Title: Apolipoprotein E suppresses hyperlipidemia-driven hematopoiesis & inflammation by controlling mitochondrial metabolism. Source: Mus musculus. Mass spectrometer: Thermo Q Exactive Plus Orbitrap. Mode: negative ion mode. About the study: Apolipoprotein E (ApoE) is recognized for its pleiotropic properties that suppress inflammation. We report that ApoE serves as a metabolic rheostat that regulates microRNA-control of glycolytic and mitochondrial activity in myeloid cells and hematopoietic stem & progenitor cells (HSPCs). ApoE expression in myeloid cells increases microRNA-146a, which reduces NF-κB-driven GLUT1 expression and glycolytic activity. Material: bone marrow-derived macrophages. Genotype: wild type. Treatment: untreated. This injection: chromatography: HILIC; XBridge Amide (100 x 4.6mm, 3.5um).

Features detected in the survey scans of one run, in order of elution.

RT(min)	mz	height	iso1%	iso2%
0.11	225.928	9.5e4	-	-
0.11	191.858	7.1e4	-	-
0.11	154.869	6.8e4	-	-
0.14	132.900	1.0e6	-	-
0.14	137.892	7.4e5	-	-
0.14	245.895	5.1e5	-	-
0.14	161.914	4.6e5	-	-
0.14	66.010	2.5e5	-	-
0.14	216.881	2.1e5	-	-
0.14	138.890	1.9e5	-	-
0.14	218.876	1.2e5	-	-
0.14	136.899	1.2e5	-	-
0.14	136.886	6.0e4	-	-
0.14	115.921	4.5e4	-	-
0.14	163.909	4.4e4	-	-
0.14	220.873	4.3e4	-	-
0.17	134.938	4.4e4	-	-
0.25	61.986	6.3e4	-	-
0.28	88.041	1.0e6	-	-
0.28	156.945	7.6e4	-	-
0.31	159.939	1.4e5	14	-
0.37	130.958	5.0e5	-	-
0.40	119.017	8.1e5	-	-
0.40	134.890	1.1e5	-	-
0.43	134.853	4.2e4	-	-
0.60	88.041	1.0e6	-	-
0.63	117.929	3.4e5	-	-
0.63	125.900	5.9e4	-	-
0.66	167.837	7.3e4	-	-
0.69	69.010	6.1e5	-	-
0.69	136.899	7.0e4	-	-
0.74	119.017	8.2e5	-	-
0.74	73.030	4.6e5	-	-
0.74	136.897	5.6e4	-	-
0.77	130.958	5.3e5	-	-
0.80	195.906	1.1e5	-	-
0.86	125.900	5.8e4	-	-
0.95	116.973	6.0e5	-	-
0.95	73.030	4.5e5	-	-
0.97	158.911	9.2e4	-	-
0.97	60.020	5.0e4	-	-
1.03	69.010	6.6e5	-	-
1.03	119.031	9.5e4	-	-
1.06	88.041	1.1e6	-	-
1.06	114.056	4.3e5	-	-
1.06	91.030	3.0e5	-	-
1.12	164.840	5.7e4	-	-
1.15	119.018	7.9e5	-	-
1.15	130.957	6.2e5	-	-
1.15	116.973	5.6e5	-	-
1.23	73.030	4.5e5	-	-
1.23	154.996	4.9e4	-	-
1.38	130.957	6.4e5	-	-
1.38	73.030	5.1e5	-	-
1.41	156.984	7.3e4	-	-
1.41	125.900	6.6e4	-	-
1.41	154.996	4.9e4	-	-
1.52	116.973	5.8e5	-	-
1.55	119.017	8.6e5	-	-
1.55	141.012	6.3e4	-	-
1.61	158.912	9.3e4	-	-
1.64	88.041	1.0e6	-	-
1.67	126.905	2.4e5	-	-
1.67	60.020	5.4e4	-	-
1.69	194.906	6.6e5	-	-
1.69	116.973	6.4e5	-	-
1.69	119.031	7.8e4	-	-
1.69	125.900	7.0e4	-	-
1.69	134.891	6.3e4	-	-
1.69	278.011	5.7e4	-	-
1.69	143.035	4.6e4	-	-
1.72	88.041	1.0e6	-	-
1.72	118.927	8.2e4	-	-
1.75	73.030	5.1e5	-	-
1.84	91.030	3.3e5	-	-
1.84	60.020	5.5e4	-	-
1.84	136.899	5.5e4	-	-
1.87	118.900	6.1e4	-	-
1.93	88.041	1.0e6	-	-
2.01	91.030	2.7e5	-	-
2.01	136.863	7.7e4	-	-
2.10	278.011	7.0e4	-	-
2.10	60.020	5.7e4	-	-
2.10	134.891	4.4e4	-	-
2.13	165.020	2.8e5	-	-
2.13	119.031	8.7e4	-	-
2.13	172.830	5.3e4	-	-
2.13	356.982	4.3e4	-	-
2.16	116.973	7.4e5	-	-
2.16	125.900	9.0e4	-	-
2.19	119.017	8.4e5	-	-
2.19	69.010	7.8e5	-	-
2.22	132.947	6.5e5	-	-
2.22	91.030	3.3e5	-	-
2.22	134.865	1.5e5	-	-
2.22	245.043	4.4e4	-	-
2.24	114.936	7.0e4	-	-
2.27	279.005	8.8e5	7	18
2.27	69.010	8.0e5	-	-
2.27	243.028	4.5e5	-	-
